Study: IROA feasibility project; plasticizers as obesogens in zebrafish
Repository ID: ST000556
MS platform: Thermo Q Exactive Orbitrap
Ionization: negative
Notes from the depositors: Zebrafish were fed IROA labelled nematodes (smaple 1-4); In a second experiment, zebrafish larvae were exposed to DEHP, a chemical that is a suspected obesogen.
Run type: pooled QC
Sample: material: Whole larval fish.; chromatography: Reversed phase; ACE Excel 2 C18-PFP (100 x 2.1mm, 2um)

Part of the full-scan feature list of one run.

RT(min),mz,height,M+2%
12.93,311.169,5.3e5,4
12.93,524.280,4.4e5,4
12.94,102.956,2.1e5,-
12.94,249.113,1.1e5,-
12.94,104.954,8.0e4,-
12.95,263.166,1.1e5,-
12.96,146.966,1.1e5,-
12.96,383.241,1.7e5,-
12.97,285.206,6.6e4,-
12.98,112.998,6.5e4,-
12.99,501.307,2.9e5,8
12.99,295.155,1.9e5,-
13.00,353.199,1.3e5,3
13.01,632.315,2.3e5,8
13.01,243.196,1.8e5,-
13.01,554.300,9.6e4,39
13.02,656.316,9.2e4,8
13.02,92.007,8.4e4,-
13.03,612.329,1.8e5,-
13.04,544.264,2.0e5,6
13.04,479.262,7.6e4,-
13.06,568.267,1.1e5,6
13.06,385.045,2.2e5,37
13.07,397.225,7.8e4,-
13.09,269.131,8.9e4,-
13.09,594.299,6.8e4,-
13.10,538.316,1.5e5,5
13.10,146.966,9.4e4,-
13.10,421.227,8.4e4,3
13.11,316.947,7.9e4,-
13.13,293.175,5.6e5,2
13.14,656.316,2.0e5,9
13.14,578.300,9.1e4,39
13.14,361.163,1.2e5,-
13.14,526.290,7.5e4,-
13.15,157.011,8.4e4,-
13.16,554.301,3.5e5,36
13.16,504.303,2.2e5,5
13.18,224.093,1.7e5,-
13.19,700.305,8.4e4,9
13.19,89.024,8.2e4,-
13.21,475.308,1.1e5,5
13.21,615.337,8.9e4,8
13.21,429.299,8.7e4,3
13.22,311.170,4.0e5,5
13.24,345.169,1.1e5,-
13.25,614.347,8.8e4,-
13.26,452.277,1.8e5,4
13.27,526.295,1.4e5,6
13.29,515.322,9.0e4,7
13.31,552.332,1.8e5,6
13.31,271.228,7.4e4,-
13.33,316.947,9.8e4,-
13.33,457.235,7.1e4,-
13.33,498.931,1.5e5,5
13.33,119.947,6.6e4,-
13.34,102.956,2.2e5,-
13.34,104.954,8.0e4,-
13.34,146.966,1.4e5,-
13.36,248.960,1.7e5,-
13.36,241.180,8.1e4,-
13.37,433.236,1.2e5,-
13.37,614.347,3.4e5,9
13.37,590.348,2.7e5,7
13.38,629.355,7.9e4,12
13.38,502.294,2.1e5,7
13.38,493.277,1.1e5,7
13.40,528.271,1.5e5,-
13.41,599.321,1.2e5,7
13.42,325.185,5.0e5,4
13.42,530.303,2.3e5,32
13.42,676.304,7.9e4,9
13.43,608.318,4.7e5,6
13.43,504.274,6.8e4,4
13.44,480.307,7.5e4,-
13.46,520.267,1.0e5,-
13.47,478.295,2.8e5,-
13.50,526.295,1.1e5,5
13.51,658.334,1.2e5,8
13.51,293.179,3.0e5,4
13.53,295.228,8.2e4,-
13.54,345.133,1.8e5,3
13.54,146.966,1.2e5,-
13.55,129.976,1.9e5,-
13.58,157.011,8.0e4,-
13.59,597.327,6.7e4,-
13.59,529.339,5.1e5,6
13.60,480.303,4.2e5,5
13.60,530.303,4.6e5,-
13.60,532.301,1.6e5,-
13.61,92.007,8.9e4,-
13.62,531.307,1.3e5,-
13.63,85.004,6.5e4,-
13.64,609.323,2.1e5,4
13.64,259.036,9.3e4,-
13.64,973.623,7.0e4,21
13.65,676.305,8.8e4,-
13.68,112.989,6.7e4,-
13.69,643.369,1.3e5,11
13.70,436.284,1.4e5,4
13.72,174.956,1.9e5,-
13.73,297.244,1.4e5,-
13.73,485.311,8.8e4,6
13.73,590.348,7.8e4,4
13.74,146.966,6.6e4,-
13.75,325.185,3.5e5,-
13.77,478.295,9.0e4,-
13.78,112.989,6.6e4,-
13.79,92.007,7.6e4,-
13.79,89.024,7.9e4,-
13.80,634.334,5.5e5,8
13.80,556.317,2.6e5,36
13.80,506.318,1.2e5,-
13.80,702.322,8.1e4,9
13.82,643.370,1.4e5,8
13.82,337.206,6.5e4,-
13.86,657.385,1.6e5,10
13.87,616.359,1.3e5,7
13.88,526.353,4.2e5,7
13.88,462.298,7.1e4,-
13.90,166.040,9.0e4,-
13.90,167.037,7.1e4,-
13.91,297.244,1.0e5,-
13.92,339.199,2.7e5,-
13.93,319.228,7.9e4,-
13.93,524.337,1.8e5,-
13.96,657.385,1.6e5,9
13.97,257.131,7.4e4,35
14.04,554.343,3.5e5,6
14.06,552.368,3.1e5,-
14.06,592.360,2.5e5,9
14.11,671.402,4.7e5,10
14.16,361.205,7.8e4,-
14.16,319.228,7.2e4,-
14.16,622.331,6.8e4,9
14.16,299.259,1.3e5,1
14.19,271.228,2.8e5,2
14.20,239.059,6.9e4,-
14.21,316.947,9.6e4,-
14.22,557.370,7.6e4,7
14.27,299.259,1.9e5,-
14.27,339.199,1.2e5,5
14.29,480.310,2.0e5,4
14.29,235.170,1.5e5,-
14.30,102.956,2.2e5,-
14.32,239.068,4.9e5,2
14.35,299.259,1.4e5,2
14.36,685.420,1.8e5,11
14.37,119.947,8.3e4,-
14.39,146.966,1.7e5,-
14.40,248.960,1.8e5,-
14.44,190.928,2.1e5,-
14.44,104.954,8.0e4,-
14.45,299.259,5.4e5,2
14.49,548.297,1.4e5,5
14.55,636.346,1.6e5,8
14.55,558.333,7.7e4,38
14.56,295.228,6.6e4,-
14.58,299.259,4.7e5,3
14.59,721.415,1.1e5,11
14.72,508.334,1.6e5,-
14.73,299.260,7.4e4,-
14.73,558.333,3.5e5,32
14.73,92.007,7.1e4,-
14.74,636.346,5.4e5,8
14.75,92.025,7.2e4,-
14.76,464.313,1.1e5,-
14.78,704.338,7.3e4,8
14.80,757.475,9.9e4,12
14.82,165.041,3.6e5,-
14.82,240.059,2.2e5,-
14.82,223.028,1.8e5,-
14.82,241.055,1.3e5,4
14.83,594.375,1.4e5,8
14.86,92.007,6.7e4,-
14.96,297.244,9.1e4,-
14.97,160.842,7.0e4,-
15.04,92.025,8.7e4,-
15.08,299.260,1.0e5,-
15.08,297.244,9.3e4,-
15.08,271.228,1.2e5,-
15.13,92.025,8.2e4,-
15.21,92.025,8.6e4,-
15.21,162.839,6.8e4,-
15.23,804.578,1.7e5,-
15.24,250.144,5.0e5,2
15.26,150.002,1.3e5,6
15.26,805.575,8.2e4,-
15.27,785.507,1.7e5,15
15.29,297.244,9.1e4,-
15.31,92.025,8.9e4,-
15.32,299.259,4.5e5,-
15.32,369.204,6.6e4,-
15.35,92.025,1.0e5,-
15.43,413.289,2.7e5,5
15.44,92.025,1.0e5,-
15.45,92.025,1.0e5,-
15.46,345.206,9.9e4,-
15.54,92.025,9.8e4,-
15.55,537.417,8.2e4,-
